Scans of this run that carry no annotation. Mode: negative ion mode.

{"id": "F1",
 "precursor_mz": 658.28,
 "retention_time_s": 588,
 "ms2": [[126.91, 985], [281.28, 528], [312.29, 585], [313.29, 999], [569.22, 628], [656.45, 785], [658.47, 557]]}

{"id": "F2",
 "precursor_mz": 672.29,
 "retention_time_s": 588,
 "ms2": [[126.90, 237], [264.99, 210], [282.28, 497], [284.26, 999], [448.24, 292], [468.25, 270], [488.26, 464], [611.32, 237]]}

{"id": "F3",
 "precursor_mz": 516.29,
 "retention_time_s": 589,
 "ms2": [[457.33, 999]]}

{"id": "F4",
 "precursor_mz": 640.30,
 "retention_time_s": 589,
 "ms2": [[126.90, 521], [161.10, 999]]}

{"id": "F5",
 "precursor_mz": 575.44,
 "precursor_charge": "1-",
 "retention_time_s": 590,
 "ms2": [[126.91, 55], [193.62, 43], [241.22, 959], [242.22, 150], [263.17, 62], [333.21, 283], [334.21, 59], [509.26, 61], [575.44, 999]]}

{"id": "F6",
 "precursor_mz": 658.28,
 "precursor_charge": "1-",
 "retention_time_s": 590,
 "ms2": [[126.90, 999], [284.26, 856], [313.30, 428], [612.33, 361]]}

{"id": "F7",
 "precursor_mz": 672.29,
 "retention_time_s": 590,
 "ms2": [[284.26, 999], [321.00, 94], [429.24, 79], [448.24, 191], [468.25, 107], [488.26, 129], [670.49, 73]]}

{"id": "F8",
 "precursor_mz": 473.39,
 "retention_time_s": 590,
 "ms2": [[473.39, 999]]}

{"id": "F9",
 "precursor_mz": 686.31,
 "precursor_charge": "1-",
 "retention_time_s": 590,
 "ms2": [[126.91, 149], [255.23, 122], [264.99, 128], [312.29, 978], [313.27, 110], [313.29, 452], [331.09, 110], [476.28, 250], [496.28, 297], [516.29, 128], [641.58, 999], [642.58, 330]]}

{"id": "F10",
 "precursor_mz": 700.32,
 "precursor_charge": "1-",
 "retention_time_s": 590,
 "ms2": [[312.29, 999], [313.30, 166], [369.30, 52], [426.28, 44], [456.27, 81], [476.27, 154], [496.29, 90], [497.28, 62], [516.29, 175], [540.27, 53], [641.57, 317], [642.58, 204]]}

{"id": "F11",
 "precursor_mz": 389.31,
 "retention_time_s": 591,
 "ms2": [[329.29, 999]]}

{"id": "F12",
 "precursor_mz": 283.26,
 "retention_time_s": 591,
 "ms2": [[221.07, 12], [283.26, 999]]}

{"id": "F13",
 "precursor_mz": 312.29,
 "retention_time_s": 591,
 "ms2": [[126.90, 999]]}

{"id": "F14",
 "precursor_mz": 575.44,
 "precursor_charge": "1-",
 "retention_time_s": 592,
 "ms2": [[126.90, 44], [146.95, 68], [241.22, 886], [242.22, 99], [333.21, 232], [575.44, 999], [575.47, 66]]}

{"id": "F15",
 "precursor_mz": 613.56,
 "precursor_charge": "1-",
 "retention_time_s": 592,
 "ms2": [[283.26, 999], [284.27, 180]]}

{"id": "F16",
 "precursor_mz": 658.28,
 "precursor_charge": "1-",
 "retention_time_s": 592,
 "ms2": [[126.91, 418], [284.26, 999], [312.29, 979]]}

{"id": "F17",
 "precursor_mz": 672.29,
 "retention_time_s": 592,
 "ms2": [[126.91, 139], [282.28, 203], [284.26, 999], [285.26, 184], [428.24, 173], [448.24, 207], [460.92, 192], [468.25, 409], [469.26, 139], [488.25, 237]]}

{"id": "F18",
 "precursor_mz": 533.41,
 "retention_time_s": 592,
 "ms2": [[126.90, 173], [473.39, 999], [474.39, 221], [475.39, 65]]}

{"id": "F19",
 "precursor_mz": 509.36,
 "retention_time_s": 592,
 "ms2": [[159.05, 592], [363.19, 657], [433.26, 999]]}

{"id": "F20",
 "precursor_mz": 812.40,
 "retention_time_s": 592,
 "ms2": [[126.90, 999], [227.13, 50], [283.26, 49], [291.19, 55], [511.26, 50], [684.46, 54], [684.49, 318], [685.46, 55], [685.49, 148], [686.49, 68], [812.41, 138]]}

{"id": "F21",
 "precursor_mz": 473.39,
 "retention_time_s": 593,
 "ms2": [[473.39, 999]]}

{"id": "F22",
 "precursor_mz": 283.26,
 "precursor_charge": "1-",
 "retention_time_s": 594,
 "ms2": [[265.25, 6], [283.26, 999]]}

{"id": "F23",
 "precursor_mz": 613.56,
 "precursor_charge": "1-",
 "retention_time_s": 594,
 "ms2": [[283.26, 999], [284.27, 152]]}

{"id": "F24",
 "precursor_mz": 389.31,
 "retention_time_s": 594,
 "ms2": [[329.29, 999]]}

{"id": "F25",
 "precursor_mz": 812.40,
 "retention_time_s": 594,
 "ms2": [[126.91, 999], [684.49, 321], [685.49, 155], [686.50, 44], [812.40, 209]]}

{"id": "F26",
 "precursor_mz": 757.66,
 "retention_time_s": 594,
 "ms2": [[112.99, 48], [126.91, 56], [283.26, 999], [284.27, 204]]}

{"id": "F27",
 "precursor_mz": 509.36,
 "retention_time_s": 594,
 "ms2": [[126.91, 999], [509.26, 940]]}

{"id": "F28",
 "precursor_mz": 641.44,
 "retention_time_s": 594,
 "ms2": [[161.10, 110], [283.27, 999], [284.27, 367], [316.13, 625], [317.14, 162], [641.44, 430], [641.58, 185]]}

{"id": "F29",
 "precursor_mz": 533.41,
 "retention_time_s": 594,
 "ms2": [[126.90, 160], [473.39, 999], [474.39, 370], [475.39, 76]]}

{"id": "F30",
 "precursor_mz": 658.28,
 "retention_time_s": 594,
 "ms2": [[284.26, 999], [312.29, 738], [313.30, 738]]}

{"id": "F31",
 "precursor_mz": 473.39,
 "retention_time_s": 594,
 "ms2": [[473.39, 999]]}

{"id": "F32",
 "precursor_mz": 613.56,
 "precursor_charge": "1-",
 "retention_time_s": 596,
 "ms2": [[283.26, 999], [284.27, 178]]}

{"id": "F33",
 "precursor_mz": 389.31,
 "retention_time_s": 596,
 "ms2": [[329.29, 999], [330.29, 576]]}

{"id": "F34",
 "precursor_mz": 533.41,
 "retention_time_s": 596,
 "ms2": [[126.91, 130], [473.39, 999], [474.39, 392], [475.38, 57]]}

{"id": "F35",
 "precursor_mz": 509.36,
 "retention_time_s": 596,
 "ms2": [[126.91, 999], [363.18, 460], [509.26, 529]]}

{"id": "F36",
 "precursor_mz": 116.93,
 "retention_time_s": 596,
 "ms2": [[100.93, 492], [116.93, 999]]}

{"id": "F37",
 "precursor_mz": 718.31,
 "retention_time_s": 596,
 "ms2": [[284.30, 80], [312.29, 999], [313.29, 131]]}

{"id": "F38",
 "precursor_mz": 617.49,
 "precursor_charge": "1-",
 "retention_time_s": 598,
 "ms2": [[126.90, 151], [283.26, 945], [283.28, 169], [284.27, 532], [285.27, 381], [363.19, 999], [364.19, 546], [531.37, 776], [532.38, 474], [601.45, 690], [602.45, 431], [603.45, 158], [617.49, 388]]}

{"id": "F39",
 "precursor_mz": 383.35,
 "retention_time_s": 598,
 "ms2": [[355.33, 99], [383.35, 999]]}

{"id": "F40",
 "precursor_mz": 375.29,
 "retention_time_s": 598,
 "ms2": [[329.29, 999]]}

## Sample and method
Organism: Asparagopsis taxiformis
Mass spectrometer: Bruker timsTOF
Material: gametophyte thalli
Sampling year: 2023
Time: Winter
Sample: fractiontype: H'; month: 2; sample source: sample
Data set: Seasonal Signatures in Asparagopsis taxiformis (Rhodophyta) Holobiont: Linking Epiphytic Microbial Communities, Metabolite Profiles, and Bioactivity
